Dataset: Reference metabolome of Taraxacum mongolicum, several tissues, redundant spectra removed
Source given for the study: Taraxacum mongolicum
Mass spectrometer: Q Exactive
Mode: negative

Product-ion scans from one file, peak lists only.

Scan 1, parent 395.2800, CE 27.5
199.1333,100.0
213.1490,17.7
395.2800,17.3
195.1385,12.2
200.1367,5.6
181.1221,3.4
163.1119,3.3
59.0125,2.8
183.1382,2.5
227.2014,2.5

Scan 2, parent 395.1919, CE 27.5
59.0125,100.0
293.1606,8.6
101.0234,4.5
71.0124,3.8
161.0450,2.4
335.1724,2.3
73.0282,2.0

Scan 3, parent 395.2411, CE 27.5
223.0950,100.0
313.2385,96.1
335.2205,65.7
201.1126,60.1
193.0840,41.2
317.2093,24.2
241.0928,21.3
59.0125,14.1
171.1020,10.6
127.1117,10.2
314.2424,8.8
183.1000,8.2
125.0962,8.0
141.0910,8.0

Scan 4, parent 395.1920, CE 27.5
59.0125,100.0
70.0462,3.1
70.0502,2.2
101.0236,2.2

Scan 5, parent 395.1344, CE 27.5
59.0125,100.0
213.0912,25.2
231.1027,21.7
293.1031,16.5
275.0917,15.5
103.0025,14.7
171.0808,10.5
101.0232,6.5
173.0593,6.1
185.0961,5.5
335.1152,5.3
195.0804,4.7
135.0804,4.5
73.0280,4.4

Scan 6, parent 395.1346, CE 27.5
137.0234,100.0
299.0769,4.5
395.1350,3.9
138.0268,3.6
136.0154,2.2

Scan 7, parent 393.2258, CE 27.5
333.2048,100.0
311.2228,85.7
223.0948,62.2
201.1126,55.0
193.0839,34.3
59.0125,25.2
241.0930,18.1
263.1268,15.6
315.1938,13.4
171.1016,9.2
127.1118,8.7
183.1380,8.6
334.2080,7.9
141.0910,7.8

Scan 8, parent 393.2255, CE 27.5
311.2227,100.0
171.1018,26.8
59.0125,25.6
333.2045,25.4
315.1938,22.0
233.1157,21.5
139.1118,18.3
207.0997,16.3
225.1854,12.4
293.2123,10.1
312.2259,9.8
219.0998,9.4
211.1330,7.7
377.1928,7.1

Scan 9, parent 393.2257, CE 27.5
315.1939,100.0
311.2227,81.7
293.2122,37.8
143.0703,35.9
195.0631,26.4
97.0646,23.2
173.0811,22.9
59.0125,17.4
247.2063,11.7
275.2013,10.6
375.2018,9.9
316.1971,9.8
61.9870,9.7
155.0698,8.8

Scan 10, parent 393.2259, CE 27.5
311.2224,100.0
193.0839,86.7
171.1017,66.1
59.0125,48.4
139.1118,35.8
217.0027,17.0
293.2120,16.3
253.0943,13.6
185.1175,11.7
315.1939,11.2
61.9870,9.7
333.2013,9.7
312.2245,9.6
57.0331,7.4

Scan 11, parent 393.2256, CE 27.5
315.1938,100.0
333.2007,27.2
311.2227,24.2
293.2122,22.0
59.0125,12.7
225.0971,9.4
316.1969,8.3
297.1838,7.6
229.1958,5.0
217.0025,4.1
61.9869,3.7
117.0697,3.4
294.2151,2.9
157.0859,2.8

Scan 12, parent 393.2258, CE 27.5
333.2048,100.0
311.2228,85.7
223.0948,62.2
201.1126,55.0
193.0839,34.3
59.0125,25.2
241.0930,18.1
263.1268,15.6
315.1938,13.4
171.1016,9.2
127.1118,8.7
183.1380,8.6
334.2080,7.9
141.0910,7.8

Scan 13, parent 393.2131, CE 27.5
231.1597,100.0
59.0125,11.5
232.1634,6.0
393.2136,3.9
71.0125,3.5
213.1495,3.4
171.1017,2.8
229.1443,2.4

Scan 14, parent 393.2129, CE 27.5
59.0125,100.0

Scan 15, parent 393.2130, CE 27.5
59.0125,100.0

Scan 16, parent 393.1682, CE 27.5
59.0124,100.0
217.0030,62.6
121.0282,61.9
78.9576,36.0
61.9869,23.6
96.9590,15.3
122.0311,13.8
174.9921,12.4
72.9920,11.4
138.9615,8.9
211.1330,8.9
361.8869,8.9
90.9296,7.4

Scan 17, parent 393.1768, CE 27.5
59.0125,100.0
165.0184,2.1

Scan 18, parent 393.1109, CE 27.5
59.0124,100.0
96.9587,42.7
393.1104,36.0
146.9907,21.9
103.0012,21.3
217.0029,18.0
71.0124,15.9
185.0072,15.4
275.0909,14.8
134.0364,14.6
213.1497,14.5
79.9563,12.6
99.0077,12.3
69.0331,11.6

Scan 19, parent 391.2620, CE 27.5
59.0125,100.0
255.2339,50.0
108.8636,12.2
89.0234,11.5
288.2535,11.3
363.4277,11.2
304.7157,10.9
240.1655,10.8

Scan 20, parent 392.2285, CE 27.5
61.9870,100.0
161.0235,23.6
59.0125,23.0
135.0441,20.3
134.0360,11.4
112.9867,8.9
179.0336,8.0
133.0273,7.7
119.0490,6.4
178.0260,6.4
149.0082,5.9
96.9585,5.7
197.1966,5.2
229.2836,5.1

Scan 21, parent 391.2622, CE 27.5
59.0125,100.0
255.2324,9.5
240.9486,9.3
362.4162,9.0
212.8735,8.1
115.8958,7.9
245.9406,7.9

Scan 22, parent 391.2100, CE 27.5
233.1154,100.0
197.1176,66.8
59.0125,51.7
309.2071,49.5
217.0025,18.4
111.0805,15.9
291.1967,15.6
293.1243,14.7
313.1776,12.4
215.1052,9.7
209.1539,6.9
219.0996,6.7
234.1187,6.6
331.1871,6.4

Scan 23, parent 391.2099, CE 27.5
309.2068,100.0
171.1018,98.6
313.1784,95.1
207.0996,94.2
59.0125,83.3
137.0961,50.3
217.0025,43.2
291.1962,41.7
185.1176,22.9
391.2044,19.8
193.0839,19.4
119.0854,17.6
219.0994,14.4
157.0860,14.2

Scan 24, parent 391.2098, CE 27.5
59.0125,100.0
207.0996,68.5
171.1017,55.1
313.1782,54.2
217.0024,45.9
309.2071,42.2
334.0731,28.7
137.0963,28.5
236.1049,24.3
221.1538,22.6
291.1964,14.5
220.1465,13.6
185.1174,13.0
119.0855,11.6

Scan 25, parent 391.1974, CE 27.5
229.1440,100.0
59.0125,57.1
211.1333,15.2
167.1432,14.9
275.0924,10.5
230.1472,7.5
217.0023,6.8
71.0125,6.5
134.0365,4.7
144.9953,3.3
101.0054,3.0
231.1021,2.9
113.0234,2.5
253.1442,2.5

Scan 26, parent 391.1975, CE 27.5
59.0125,100.0
229.1441,13.4
71.0126,5.7
89.0232,5.7
101.0232,3.5
119.0337,3.0
113.0233,2.7
96.9590,2.3
391.1981,2.2

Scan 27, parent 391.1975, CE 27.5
59.0125,100.0
275.0924,8.1
217.0024,4.6
71.0124,4.5
134.0363,4.0
231.1022,2.3

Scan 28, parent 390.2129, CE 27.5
61.9870,100.0
59.0126,69.8
275.0927,52.5
162.0316,30.1
134.0366,28.4
71.0125,28.2
217.0027,18.5
72.9917,16.7
161.0233,12.0
96.9590,11.7
87.0076,8.7
316.0918,8.6
135.0445,6.7
172.1051,6.2

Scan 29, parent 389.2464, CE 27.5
80.9638,100.0
59.0125,86.0
255.2325,55.8
197.1186,36.3
79.9560,31.6
71.0127,31.5
190.8259,29.1
299.0442,28.2
237.2219,24.6

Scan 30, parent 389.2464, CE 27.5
59.0124,100.0
80.9640,76.4
299.0436,60.9
69.0332,53.0
191.0296,45.1
197.1171,42.7
323.2217,40.2
65.0785,36.7

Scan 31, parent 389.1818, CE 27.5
227.1284,100.0
183.1383,78.7
165.1276,22.9
59.0125,8.2
228.1318,5.6
184.1415,4.4
251.1282,3.2
71.0126,3.1
209.1177,2.9
89.0232,2.4
113.0233,2.4
101.0232,2.1
197.1543,2.1
269.1398,2.1

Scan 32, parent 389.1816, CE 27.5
59.0125,100.0
71.0125,36.5
73.0281,34.6
101.0231,33.5
389.1797,31.3
167.1068,22.7
227.1287,15.1
83.0125,13.1
96.9588,13.1
89.0231,11.0
113.0232,8.2
347.1717,8.1
136.9904,8.0
72.9916,6.2

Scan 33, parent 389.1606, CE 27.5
149.0235,100.0
327.1236,94.3
164.0471,32.2
179.0706,31.8
312.1006,25.2
146.0363,23.0
96.9587,18.8
121.0285,14.0
59.0126,12.0
328.1286,9.7
165.0548,6.1
71.0125,5.1
161.0596,5.1
150.0270,4.5

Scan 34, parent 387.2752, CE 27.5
59.0125,100.0
89.0233,20.6
101.0233,17.2
71.0125,16.6
161.0441,10.6

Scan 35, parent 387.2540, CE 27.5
387.2534,100.0
85.0281,37.5
301.2166,14.2
55.0176,13.6
59.0124,12.2
83.0489,6.8
71.0125,5.5
123.0807,2.8
101.0233,2.4
89.0231,2.3
234.9324,2.1
161.0445,2.0
141.0160,1.9
138.9147,1.6

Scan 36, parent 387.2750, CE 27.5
313.2383,100.0
201.1125,47.7
91.0388,9.2
171.1018,9.2
314.2415,8.7
59.0125,7.5
127.1117,6.5
277.2171,6.0
125.0961,5.3
295.2277,5.0
89.0231,2.9
199.0970,2.6
155.1068,2.5
71.0126,2.4

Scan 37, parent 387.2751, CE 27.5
59.0125,100.0
85.0283,46.7
301.2183,22.0
71.0126,14.9
55.0175,14.5
101.0232,14.1
89.0233,12.1
113.0234,9.0
123.0438,6.1
179.8402,5.2
82.8741,5.0
99.8750,5.0

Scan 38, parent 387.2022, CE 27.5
59.0125,100.0
345.1914,21.9
71.0125,17.3
101.0231,13.4
85.0282,7.5
161.0446,7.3
113.0233,6.8
73.0282,5.2
165.1274,5.2
89.0231,3.5
83.0125,2.8
327.1806,2.8
225.1126,2.7
96.9588,2.2

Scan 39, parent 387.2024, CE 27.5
71.0125,100.0
101.0232,72.3
59.0125,59.3
113.0232,43.9
85.0282,40.0
161.0446,32.7
89.0231,31.5
73.0281,26.3
387.2029,14.9
119.0338,14.6
83.0126,12.8
99.0076,11.7
95.0126,8.1
159.0289,6.9

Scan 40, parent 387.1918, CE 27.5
387.1915,100.0
329.2331,90.3
211.1334,44.5
233.1153,35.7
351.2150,34.1
229.1443,25.6
59.0125,23.6
251.1295,10.3
171.1019,9.7
330.2358,9.7
183.1381,7.8
99.0804,7.1
71.0125,6.6
249.1099,5.1

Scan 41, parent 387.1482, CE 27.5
74.9896,100.0
136.9904,91.6
96.9588,32.2
59.0125,26.5
237.1313,22.0
71.0125,19.8
89.0232,14.8
101.0232,14.0
387.1505,13.1
113.0233,7.1
119.0336,6.8
85.0282,5.0
161.0444,4.4
73.9818,4.2

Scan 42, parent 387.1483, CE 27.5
120.9954,100.0
387.1480,50.1
299.1325,10.7
59.0126,7.8
221.1543,3.1
71.0124,2.8
96.9589,2.6
73.0283,2.2

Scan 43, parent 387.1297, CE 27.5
225.0764,100.0
59.0125,43.4
165.0548,16.3
96.9589,12.4
163.1119,10.6
151.0395,9.9
71.0125,7.2
191.0555,6.7
226.0801,6.2
89.0233,5.8
101.0232,4.5
181.0504,4.0
166.0631,3.8
165.0184,3.7

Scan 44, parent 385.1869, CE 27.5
59.0125,100.0
89.0232,85.5
165.0913,83.0
71.0126,79.9
101.0232,54.9
119.0340,39.3
113.0233,30.2
85.0282,17.1
57.0333,15.4
187.1119,10.2
325.1293,9.7
385.1863,9.7
87.0076,8.9
205.1227,8.4

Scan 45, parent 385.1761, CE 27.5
385.1749,100.0
327.2175,88.4
349.1991,40.8
211.1334,36.5
233.1156,33.5
229.1442,24.0
171.1019,16.2
251.1292,10.2
261.1113,9.0
328.2217,8.9
97.0646,8.4
59.0125,7.8
85.0284,7.5
221.1178,7.1

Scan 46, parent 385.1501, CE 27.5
59.0125,100.0
96.9588,3.2
74.9897,2.7
71.0125,2.4
136.9905,2.2
101.0230,2.1

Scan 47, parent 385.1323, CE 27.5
59.0125,100.0
251.1106,65.9
385.1323,40.6
297.1163,25.2
269.1214,14.8
87.0075,13.2
252.1140,4.6
73.9818,4.2
71.0125,3.1
223.1156,3.1
241.1258,2.0

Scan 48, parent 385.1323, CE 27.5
251.1107,100.0
385.1324,47.8
297.1163,33.2
269.1215,20.4
87.0075,20.1
252.1137,6.9
73.9818,5.7
59.0125,3.5
223.1157,3.4
241.1261,3.1
298.1204,2.6
217.1232,2.3
179.1066,2.1

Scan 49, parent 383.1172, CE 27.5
120.9955,100.0
383.1166,25.8
137.0234,5.5
96.9591,4.4
59.0125,3.4
93.0334,2.6
71.0127,2.1

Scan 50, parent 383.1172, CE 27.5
120.9955,100.0
383.1168,15.9
261.1133,4.8
217.1228,4.4
96.9589,2.2

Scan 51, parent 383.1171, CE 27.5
383.1167,100.0
295.1009,94.5
141.0370,61.4
107.0491,53.3
87.0075,42.3
59.0125,13.0
113.0419,10.8
159.0476,10.5
296.1033,7.5
96.9590,7.3
249.0946,6.6
120.9954,6.2
83.0489,5.7
243.1026,5.3

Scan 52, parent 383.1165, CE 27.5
74.9896,100.0
136.9903,71.0
96.9589,23.0
120.9954,12.0
73.9818,4.6
98.9547,3.2

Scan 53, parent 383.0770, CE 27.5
121.0284,100.0
383.0768,22.0
313.0715,18.6
339.0869,15.9
311.0925,14.4
295.0608,10.8
191.0340,7.7
225.0551,7.6
181.0652,4.0
59.0125,3.7
122.0318,3.2
251.0710,3.1
147.0442,3.0

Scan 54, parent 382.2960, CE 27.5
59.0125,100.0
71.0125,2.9
101.0233,2.1
341.1049,2.0

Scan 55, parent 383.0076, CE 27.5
96.9589,100.0
383.0088,44.8
355.9850,26.8
340.9981,14.7
285.0402,8.1
59.0125,7.4
295.1011,5.5
141.0372,3.8
79.9560,3.2
87.0075,3.1
107.0490,3.0
133.0286,2.2
101.0231,2.1
356.9879,2.1

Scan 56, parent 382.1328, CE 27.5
120.0114,100.0
382.1328,43.8
261.1130,33.7
217.1228,27.6
59.0125,8.6
173.1325,6.0
111.0441,5.7
295.1015,4.1
262.1152,3.7
251.1111,3.5
96.9590,2.4
207.1202,2.3
71.0126,2.0
199.1120,2.0

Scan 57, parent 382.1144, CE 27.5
158.0603,100.0
382.1140,73.6
202.0502,51.3
132.0444,30.4
75.0075,20.1
59.0126,19.8
87.0074,18.9
96.9588,18.0
237.0613,12.6
71.0126,11.2
249.0622,10.1
220.0617,9.1
130.0653,7.2
177.0182,6.1

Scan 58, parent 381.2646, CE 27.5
381.2645,100.0
199.1334,45.3
163.1120,13.9
217.0024,13.5
295.1918,12.0
59.0125,9.9
135.1168,6.6
81.0696,5.4
152.9945,5.1
181.1225,5.1
174.9911,3.5
200.1366,3.0
78.9577,1.9
85.0646,1.6

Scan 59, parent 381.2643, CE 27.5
295.1911,100.0
277.1807,76.3
279.1962,23.0
363.2539,17.6
217.0024,10.1
296.1942,9.0
152.9950,8.4
59.0125,7.2
278.1844,7.0
381.2644,6.6
78.9577,4.7
170.0573,4.1
251.2004,2.8
280.1996,2.8

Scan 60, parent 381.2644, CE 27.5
199.1332,100.0
181.1225,35.3
179.1069,12.4
217.0024,5.9
59.0125,5.6
200.1364,5.5
381.2662,5.0
363.2546,4.2
215.1273,3.6
152.9945,3.2
165.1277,3.0
170.0577,2.9
153.1271,2.8
195.1014,2.7

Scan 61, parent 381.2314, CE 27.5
381.2314,100.0
96.9589,73.6
79.9560,7.9
122.9744,3.7
95.9510,2.0

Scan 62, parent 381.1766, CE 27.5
59.0125,100.0
96.9589,40.3
158.0604,14.3
177.0184,8.3
202.0501,6.2
98.9546,5.9
132.0442,3.4
75.0074,2.6
87.0076,2.5
337.0399,2.2

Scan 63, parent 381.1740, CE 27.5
116.9275,100.0
381.1730,70.6
99.9247,58.5
115.9194,40.4
96.9589,17.5
336.7553,5.5
104.8923,4.0

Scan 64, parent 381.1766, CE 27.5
59.0125,100.0

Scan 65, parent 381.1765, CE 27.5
59.0125,100.0
72.9916,4.2
279.1445,3.8
96.9587,3.7
101.0232,3.4
71.0125,2.6
73.0282,2.5
130.9974,2.5
75.0075,2.3
89.0230,2.2
321.1561,2.0

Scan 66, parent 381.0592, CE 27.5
284.0327,100.0
299.0561,97.4
256.0377,32.5
300.0595,8.2
285.0359,6.9
96.9586,3.3
59.0124,3.0
257.0414,2.3
151.0022,2.1

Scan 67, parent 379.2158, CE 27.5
96.9589,100.0
379.2156,38.0
59.0125,2.3
79.9561,2.2

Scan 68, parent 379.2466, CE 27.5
297.2435,100.0
379.2462,23.3
59.0125,22.0
298.2475,8.6
279.2332,7.3
171.1018,4.8
155.1068,3.3

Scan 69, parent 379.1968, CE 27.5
59.0125,100.0

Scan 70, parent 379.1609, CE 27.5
59.0125,100.0
379.1595,5.2
101.0234,4.9
135.0441,3.7
71.0126,3.2
73.0283,2.5
96.9591,2.2

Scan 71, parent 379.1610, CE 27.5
59.0125,100.0
96.9589,9.8
101.0232,3.4
71.0126,2.7
73.0283,2.5

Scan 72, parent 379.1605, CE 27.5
59.0125,100.0
96.9589,6.5
71.0125,2.5

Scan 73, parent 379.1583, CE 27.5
116.9275,100.0
99.9247,70.7
379.1583,54.2
115.9197,30.0
117.9277,7.5
144.1020,4.8
100.9250,3.4
279.2316,3.3
59.0125,3.2
171.8565,3.0
148.9449,2.5
85.0337,2.4
153.0760,2.4

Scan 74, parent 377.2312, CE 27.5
295.2278,100.0
59.0125,31.0
377.2299,25.1
277.2173,17.4
195.1386,16.0
296.2309,10.2
183.1388,2.9
113.0969,2.4

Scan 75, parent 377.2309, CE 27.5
295.2278,100.0
277.2172,42.0
59.0125,36.1
171.1019,35.5
377.2303,33.1
296.2310,9.7
278.2203,4.9
183.1015,2.7

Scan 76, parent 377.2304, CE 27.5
295.2277,100.0
277.2170,36.7
317.2094,32.1
171.1017,26.7
377.2289,24.0
59.0118,17.9
296.2310,10.0
361.1995,5.2
278.2206,4.0
318.2136,3.2
183.1010,2.4
69.9209,2.2

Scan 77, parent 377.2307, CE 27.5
295.2276,100.0
317.2095,45.0
59.0125,20.9
195.1382,17.9
277.2170,16.5
296.2318,9.9
95.0489,8.7
361.1997,6.6
278.1148,6.3
318.2132,4.0
69.8794,3.5
113.0959,3.2
249.2213,2.4
338.1210,2.2

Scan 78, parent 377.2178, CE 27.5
377.2177,100.0
215.1645,30.4
59.0125,20.3
71.0125,10.9
101.0232,7.0
85.0282,4.9
73.0281,3.4
359.2074,3.0
83.0126,2.6
87.0075,2.5
113.0234,2.5
216.1677,1.7
55.0174,1.5
332.9611,1.3

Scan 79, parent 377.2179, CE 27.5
59.0125,100.0
335.2073,18.2
71.0125,17.3
101.0232,14.2
85.0282,8.5
161.0446,8.0
113.0232,6.8
73.0282,6.0
89.0231,4.4
83.0125,3.0
173.1541,2.4
99.0074,2.2

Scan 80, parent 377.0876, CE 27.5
93.0333,100.0
173.0446,73.5
377.0876,37.8
87.0074,21.2
111.0439,15.9
67.0176,15.3
203.0342,12.0
60.9918,6.1
159.0441,6.1
71.0125,4.8
69.0333,3.9
155.0341,3.8
59.0125,3.7
81.0334,3.0

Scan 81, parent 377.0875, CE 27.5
93.0333,100.0
173.0446,74.0
377.0876,48.9
159.0442,22.4
87.0075,22.1
111.0441,13.9
67.0176,13.8
96.9589,12.6
98.9547,12.5
203.0344,12.1
149.0232,8.4
329.1396,8.0
59.0124,7.6
71.0125,6.4

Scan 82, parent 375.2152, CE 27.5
293.2122,100.0
59.0125,51.3
235.1699,34.9
275.2015,34.0
375.2151,28.6
294.2158,8.9
217.0019,5.7
71.0489,4.7
223.1696,4.2
236.1733,2.8
276.2053,2.5
231.2119,2.1

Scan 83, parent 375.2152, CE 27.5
293.2123,100.0
315.1941,30.5
59.0125,17.4
185.1177,12.2
294.2161,9.3
125.0962,4.4
375.2150,3.4
197.1176,3.1
316.1975,2.9
217.0025,2.8
149.0962,2.7

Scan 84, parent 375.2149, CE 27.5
293.2121,100.0
278.1132,83.6
59.0125,42.9
95.0489,39.0
217.0021,24.1
315.1932,17.2
195.1378,13.4
246.1231,13.1
338.1217,12.1
294.2154,11.6
223.1332,11.4
174.9916,6.4
275.2006,4.8
279.1168,4.6

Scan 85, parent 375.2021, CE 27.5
375.2019,100.0
59.0125,67.6
217.0023,37.3
71.0125,24.1
89.0231,18.3
101.0232,14.7
195.1383,11.2
174.9916,10.7
113.0232,9.3
85.0281,6.4
119.0337,6.1
213.1483,4.2
72.9917,2.9
58.0046,1.9

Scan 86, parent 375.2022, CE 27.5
375.2021,100.0
59.0125,39.2
71.0125,17.0
89.0231,14.5
101.0232,11.7
195.1381,7.6
113.0232,6.3
119.0338,5.9
213.1493,4.6
85.0283,3.1
95.0127,2.1
72.9917,1.5
83.0125,1.2
58.0045,1.1

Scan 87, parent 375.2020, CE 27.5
375.2019,100.0
59.0125,47.7
71.0125,24.9
89.0231,18.9
101.0232,15.5
195.1382,9.3
113.0232,8.4
119.0338,7.2
85.0283,6.7
213.1487,4.7
217.0023,2.7
95.0126,2.4
58.0046,2.2
72.9917,2.2

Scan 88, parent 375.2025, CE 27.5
375.2021,100.0
59.0125,43.6
71.0125,25.7
89.0232,20.8
101.0232,15.7
195.1384,11.0
113.0233,9.5
119.0339,7.0
85.0282,5.6
213.1490,4.1
72.9918,3.2
83.0127,2.3
58.0047,2.2
95.0128,2.0

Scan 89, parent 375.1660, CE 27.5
59.0125,100.0
71.0125,64.6
89.0231,57.1
375.1649,54.2
101.0231,49.5
119.0339,31.2
123.0440,28.3
113.0231,23.6
108.0204,22.8
96.9589,20.1
85.0281,16.7
72.9918,9.2
357.1550,7.9
98.9547,6.1

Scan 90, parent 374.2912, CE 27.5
59.0125,100.0
217.0025,35.7
174.9917,9.9

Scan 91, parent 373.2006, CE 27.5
313.1784,100.0
331.1912,93.1
291.1964,57.1
59.0125,48.2
301.1808,28.4
121.1011,20.0
185.1174,11.6
332.1941,11.1
314.1815,9.6
245.1908,9.5
292.2000,6.2
125.0964,5.5
207.0999,4.7
115.9195,2.9
